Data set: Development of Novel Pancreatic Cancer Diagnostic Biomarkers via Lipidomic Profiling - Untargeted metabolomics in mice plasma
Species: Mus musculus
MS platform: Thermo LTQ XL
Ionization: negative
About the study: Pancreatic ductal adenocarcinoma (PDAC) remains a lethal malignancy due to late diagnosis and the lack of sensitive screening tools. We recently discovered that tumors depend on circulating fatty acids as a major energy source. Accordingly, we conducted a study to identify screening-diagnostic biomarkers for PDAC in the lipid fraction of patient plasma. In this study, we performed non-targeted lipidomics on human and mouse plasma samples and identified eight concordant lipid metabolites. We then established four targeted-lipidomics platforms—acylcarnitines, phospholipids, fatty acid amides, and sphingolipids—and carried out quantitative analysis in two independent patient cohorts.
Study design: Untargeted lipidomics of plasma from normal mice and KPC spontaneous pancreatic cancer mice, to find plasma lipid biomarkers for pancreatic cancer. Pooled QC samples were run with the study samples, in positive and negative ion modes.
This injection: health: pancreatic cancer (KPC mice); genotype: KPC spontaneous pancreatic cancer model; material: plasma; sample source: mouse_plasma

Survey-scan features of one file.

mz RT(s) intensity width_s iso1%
900.5 308 1.2e5 5 -
885.5 309 8.9e5 8 45
146.2 309 2.1e5 9 -
77.3 310 1.3e5 11 -
875.5 310 2.5e5 4 -
465.3 310 1.4e5 9 -
489.3 311 3.4e6 4 30
354.3 311 2.3e6 5 24
115.5 311 2.5e5 11 -
77.3 311 1.7e5 14 -
93.6 311 1.6e5 13 -
106.2 311 1.5e5 8 -
861.5 312 1.6e5 4 -
146.2 313 1.9e5 3 -
503.3 317 1.3e7 6 32
368.3 318 1.0e7 6 23
324.3 318 4.3e6 6 20
459.3 318 2.2e5 5 -
115.5 319 1.9e5 16 -
393.2 320 4.5e5 3 -
367.2 321 1.4e6 3 -
411.4 321 2.8e5 9 -
377.3 321 2.1e5 6 -
383.3 321 4.1e5 6 -
355.3 321 4.0e5 6 -
369.3 321 3.9e5 9 -
431.3 321 3.3e5 4 -
115.5 321 2.2e5 10 -
341.3 321 2.1e5 5 -
353.3 321 2.8e5 4 -
397.4 322 3.7e5 9 -
173.0 322 2.0e5 3 -
169.0 322 1.7e5 8 -
299.3 322 1.3e5 4 -
247.1 323 2.2e5 4 -
901.5 327 5.5e5 4 54
77.4 327 1.9e5 4 -
93.6 327 1.8e5 4 -
115.6 327 1.7e5 5 -
106.2 327 1.6e5 4 -
503.3 329 1.7e6 4 27
368.3 329 1.0e6 4 -
459.3 329 4.3e5 3 -
115.5 329 2.9e5 10 -
146.2 329 2.5e5 15 -
77.3 329 2.4e5 4 -
115.6 329 2.4e5 3 -
877.5 329 2.3e5 6 -
455.3 331 1.2e6 4 26
457.3 331 4.2e5 4 -
419.3 332 1.4e7 5 26
403.3 332 9.7e5 5 30
439.3 332 8.8e5 5 27
441.3 332 3.1e5 4 -
405.3 334 2.0e5 4 -
386.3 335 8.7e4 2 -
449.3 336 4.0e5 4 28
411.4 336 1.2e5 22 -
355.3 336 7.3e4 22 -
397.4 337 1.2e5 23 -
146.2 337 8.5e4 10 -
115.6 338 8.1e4 5 -
77.4 338 6.9e4 4 -
481.3 338 2.6e5 5 -
473.3 338 1.2e5 4 -
369.3 338 1.2e5 13 -
483.3 338 8.7e4 4 -
445.3 339 3.6e6 5 28
313.3 340 5.5e4 43 -
433.3 342 1.6e5 5 -
686.5 342 9.5e4 4 -
676.5 342 5.8e4 3 -
299.3 345 6.7e4 31 -
487.3 346 3.1e5 5 31
383.4 346 1.4e5 15 -
425.4 346 1.0e5 22 -
115.6 346 8.7e4 20 -
285.2 346 6.7e4 35 -
257.2 346 6.3e4 42 -
327.3 346 5.7e4 10 -
271.2 346 5.6e4 38 -
243.2 346 5.5e4 42 -
229.2 346 5.4e4 40 -
352.3 347 5.2e5 5 25
473.3 348 1.8e5 4 -
338.3 349 3.2e5 4 -
531.4 349 2.5e5 4 36
396.3 349 2.2e5 5 -
433.3 349 7.4e4 3 -
327.3 352 4.5e4 19 -
341.3 352 4.6e4 4 -
77.4 356 4.5e4 6 -
729.6 356 1.7e5 6 58
398.3 356 4.8e4 2 -
719.6 357 2.1e5 6 42
699.6 359 9.6e4 5 -
139.0 359 5.2e4 25 -
113.0 359 2.3e5 34 -
249.0 359 7.3e4 27 -
709.6 359 5.3e4 3 -
181.0 359 4.5e4 15 -
366.3 362 1.1e5 6 -
501.3 362 7.5e4 5 -
525.3 363 5.3e4 4 -
549.3 364 5.1e4 3 -
653.6 365 2.6e5 6 38
643.6 365 2.2e5 6 45
201.1 367 4.0e4 18 -
447.3 369 8.1e4 5 -
380.4 369 2.6e5 5 25
515.4 369 1.7e5 5 30
398.3 369 1.2e5 4 -
533.3 369 6.7e4 4 -
746.5 369 4.6e4 5 -
370.3 371 3.7e4 4 -
414.3 372 1.2e5 5 -
745.5 372 1.1e5 7 -
549.3 372 6.5e4 4 -
327.3 372 3.3e4 12 -
146.2 375 3.6e4 14 -
187.1 375 3.6e4 12 -
366.3 376 1.5e5 5 -
501.3 376 1.3e5 5 30
77.3 376 2.7e4 6 -
473.4 378 4.8e4 4 -
173.1 379 5.8e4 36 -
341.3 379 3.0e4 4 -
824.5 381 2.5e4 4 -
733.5 383 3.3e4 4 -
77.3 385 3.1e4 16 -
93.6 385 2.8e4 8 -
380.4 386 6.7e5 5 25
515.4 386 4.2e5 5 35
115.5 386 4.2e4 17 -
744.6 388 2.7e5 7 41
698.6 390 3.4e4 4 -
800.5 390 6.0e4 8 49
115.5 392 3.5e4 7 -
850.6 393 3.4e4 4 -
173.0 394 2.4e5 37 -
201.0 394 2.4e4 9 -
243.2 394 2.6e4 13 -
257.2 395 2.8e4 16 -
271.2 395 2.7e4 17 -
313.3 395 2.0e4 3 -
250.1 396 7.6e4 71 -
285.2 396 3.2e4 18 -
187.1 396 2.9e4 3 -
229.2 396 2.9e4 15 -
239.1 396 2.7e4 56 -
201.1 396 2.7e4 4 -
299.3 396 2.5e4 18 -
327.3 396 2.1e4 5 -
826.6 398 6.3e4 6 48
207.0 399 1.9e4 3 -
193.0 400 3.3e4 19 -
487.4 400 2.4e4 3 -
160.9 401 3.2e4 23 -
747.6 404 1.8e5 6 44
115.6 404 4.1e4 10 -
115.6 404 3.3e4 17 -
411.4 404 2.7e4 6 -
425.4 404 2.5e4 13 -
439.4 404 2.5e4 5 -
313.3 405 1.9e4 8 -
851.6 408 2.7e4 6 -
103.0 411 1.5e5 40 -
539.3 411 2.4e4 4 -
153.0 411 1.9e4 5 -
187.0 411 1.1e5 22 -
175.0 411 8.0e4 19 -
850.6 411 5.3e4 8 -
513.3 411 4.8e4 5 -
207.0 411 3.6e4 18 -
138.0 411 2.6e4 7 -
762.5 412 1.2e5 5 46
327.2 412 2.3e4 5 -
356.3 415 4.2e4 6 -
582.5 415 7.3e4 6 47
826.6 418 5.2e4 8 49
788.5 418 1.9e4 4 -
738.5 421 5.3e4 5 44
138.0 421 1.8e4 11 -
802.6 426 7.8e4 11 47
764.5 426 4.9e4 6 45
714.5 429 5.0e4 7 41
451.3 432 1.6e4 3 -
828.6 434 5.9e4 7 48
187.0 434 1.2e5 7 -
207.0 434 4.5e4 5 -
175.0 435 1.1e5 7 -
173.0 437 3.8e5 6 -
740.5 438 1.3e5 5 -
521.3 440 1.1e5 5 -
495.3 441 5.4e5 9 34
411.4 441 9.2e4 5 -
772.5 441 9.2e4 2 -
113.0 442 3.7e5 8 -
299.3 442 1.6e5 10 -
470.3 442 1.6e5 8 -
383.4 442 8.6e4 11 -
115.6 442 1.1e5 4 -
764.5 442 1.0e5 3 -
469.3 443 5.4e5 8 -
722.5 443 5.0e5 6 41
169.0 443 1.8e5 12 -
271.2 443 1.3e5 11 -
146.2 443 1.2e5 9 -
369.3 443 9.4e4 11 -
243.2 444 1.3e5 11 -
257.2 444 1.2e5 12 -
439.4 444 1.2e5 10 -
229.2 444 1.0e5 12 -
115.5 444 1.1e5 10 -
515.4 446 2.2e5 6 -
285.2 446 1.6e5 11 -
313.3 446 1.3e5 11 -
327.3 446 1.2e5 11 -
341.3 446 1.2e5 11 -
355.3 446 1.1e5 11 -
453.4 446 9.7e4 9 -
748.5 446 8.4e4 3 -
111.0 448 7.0e4 109 -
160.9 448 6.7e4 3 -
201.1 452 2.1e4 12 -
187.1 453 2.9e4 7 -
138.0 453 2.3e4 17 -
812.6 455 2.8e4 5 -
816.6 456 2.3e4 4 -
669.6 457 2.1e4 11 -
171.0 457 1.8e4 20 -
778.6 459 2.7e4 5 -
878.6 462 1.8e4 5 -
115.6 467 2.1e4 5 -
804.6 468 7.2e4 9 45
138.0 469 2.1e4 14 -
207.0 470 3.7e4 34 -
113.0 470 1.5e4 3 -
173.1 471 1.9e4 15 -
175.0 475 9.0e4 36 -
572.4 475 2.1e4 5 -
257.2 475 1.9e4 17 -
854.6 476 4.9e4 9 55
153.0 476 1.8e4 17 -
766.5 477 5.6e4 7 47
138.0 477 2.1e4 19 -
742.5 487 2.9e4 8 -
103.0 488 1.9e5 32 -
153.0 488 1.6e4 10 -
187.0 490 1.2e5 37 -
145.0 490 1.8e4 31 -
830.6 491 8.2e4 21 46
160.9 493 2.9e4 8 -
201.0 495 2.2e4 6 -
115.5 496 3.1e4 12 -
201.1 498 3.0e4 16 -
199.0 498 2.6e4 19 -
155.0 499 2.6e4 13 -
257.2 499 3.2e4 46 -
243.2 499 3.2e4 46 -
285.2 499 2.8e4 42 -
249.0 500 2.1e4 3 -
159.0 503 1.9e4 4 -
138.0 504 2.7e4 29 -
215.1 506 2.0e4 4 -
103.0 508 2.9e4 6 -
239.1 508 2.4e4 58 -
193.0 509 3.0e4 24 -
160.9 509 2.9e4 11 -
543.5 510 7.5e4 8 38
856.6 510 3.2e4 8 -
77.3 510 2.2e4 11 -
93.6 510 2.1e4 5 -
609.6 513 3.4e4 6 -
852.7 514 4.7e4 8 66
115.5 517 3.7e4 19 -
313.3 517 2.8e4 35 -
239.1 517 2.5e4 13 -
77.3 517 2.4e4 6 -
229.2 518 3.5e4 45 -
201.1 518 3.3e4 21 -
271.2 518 3.1e4 38 -
299.3 518 3.0e4 42 -
215.1 518 3.0e4 6 -
173.1 518 5.7e4 50 -
181.0 521 4.9e4 21 -
139.0 521 3.1e4 40 -
316.9 521 2.9e4 13 -
113.0 522 3.0e5 24 -
249.0 522 7.8e4 18 -
250.1 522 7.6e4 466 -
187.1 522 3.8e4 44 -
157.0 528 5.6e4 25 -
241.1 529 2.6e4 11 -
115.5 533 2.7e4 17 -
199.0 533 2.9e4 32 -
145.1 534 2.8e4 42 -
159.0 537 2.4e4 30 -
219.0 538 2.2e4 7 -
173.0 539 3.0e5 64 -
832.6 539 6.4e4 12 50
527.4 539 5.2e4 7 -
193.0 540 3.4e4 18 -
175.0 540 3.2e4 21 -
160.9 540 2.7e4 17 -
103.0 541 2.9e4 11 -
855.7 547 5.9e4 12 -
856.7 551 3.2e4 9 -
239.1 551 2.4e4 21 -
215.1 555 2.4e4 5 -
201.1 559 3.4e4 48 -
146.2 559 3.0e4 6 -
239.0 565 2.0e4 7 -
690.6 567 4.0e4 8 -
138.0 567 2.2e4 6 -
187.1 573 3.3e4 40 -
527.4 575 8.0e4 7 -
828.7 575 5.0e4 10 -
115.5 578 4.6e4 27 -
146.2 578 3.9e4 13 -
327.3 578 3.1e4 25 -
201.1 578 2.8e4 3 -
854.7 581 1.4e5 9 50
285.2 586 4.7e4 62 -
327.3 586 3.4e4 35 -
113.0 589 4.6e5 60 -
139.0 589 6.8e4 51 -
229.2 589 5.1e4 65 -
257.2 589 4.7e4 66 -
313.3 589 4.3e4 66 -
271.2 589 4.1e4 66 -
201.1 589 3.4e4 35 -
341.3 589 3.0e4 6 -
243.2 590 4.1e4 67 -
299.3 590 4.1e4 66 -
571.5 593 1.6e5 10 39
384.9 593 3.7e4 30 -
249.0 597 1.9e5 51 -
316.9 597 1.1e5 42 -
238.9 597 3.5e4 24 -
306.9 597 2.9e4 15 -
181.0 605 1.1e5 57 -
155.0 605 6.0e4 58 -
103.0 605 4.0e4 56 -
187.1 614 2.8e4 5 -
669.6 617 2.1e4 11 -
187.1 619 3.8e4 74 -
171.0 619 2.0e4 9 -
857.7 620 9.3e4 15 51
93.6 621 1.7e4 6 -
146.2 626 2.8e4 15 -
698.6 626 2.3e4 3 -
842.7 626 2.3e4 6 -
239.1 626 2.3e4 16 -
641.6 628 7.1e4 14 39
285.2 632 3.3e4 88 -
201.1 634 2.5e4 13 -
327.3 634 2.2e4 6 -
313.3 636 3.0e4 59 -
666.6 639 3.5e4 9 -
692.6 643 1.1e5 13 48
682.6 643 3.6e4 9 -
115.5 649 3.7e4 27 -
327.3 671 2.4e4 26 -
856.7 678 4.8e4 11 -
115.5 685 2.9e4 13 -
313.3 690 2.2e4 9 -
680.6 698 4.0e4 8 -
599.5 706 2.7e5 13 43
175.0 712 4.3e4 78 -
105.0 712 2.7e4 27 -
157.0 722 6.1e4 156 -
187.0 735 3.1e4 43 -
613.5 742 3.3e4 14 -
115.6 750 2.2e4 7 -
187.0 751 2.7e4 35 -
669.6 753 4.1e4 14 -
257.2 753 3.0e4 52 -
138.0 755 2.4e4 18 -
129.0 758 2.1e4 4 -
694.6 768 8.8e4 12 46
684.6 768 3.3e4 10 -
243.2 771 2.7e4 144 -
115.6 776 2.3e4 5 -
175.0 776 2.2e4 19 -
452.9 799 2.3e4 3 -
115.6 799 2.3e4 10 -
175.0 814 2.0e4 20 -
173.1 816 2.7e4 10 -
313.3 816 2.5e4 33 -
327.3 816 2.3e4 6 -
452.9 818 2.4e4 10 -
138.0 824 1.8e4 6 -
115.6 825 2.2e4 4 -
141.0 847 2.3e4 88 -
285.2 849 2.7e4 254 -
271.2 849 2.6e4 88 -
313.3 849 2.3e4 10 -
299.3 849 2.7e4 164 -
627.6 854 1.1e5 15 46
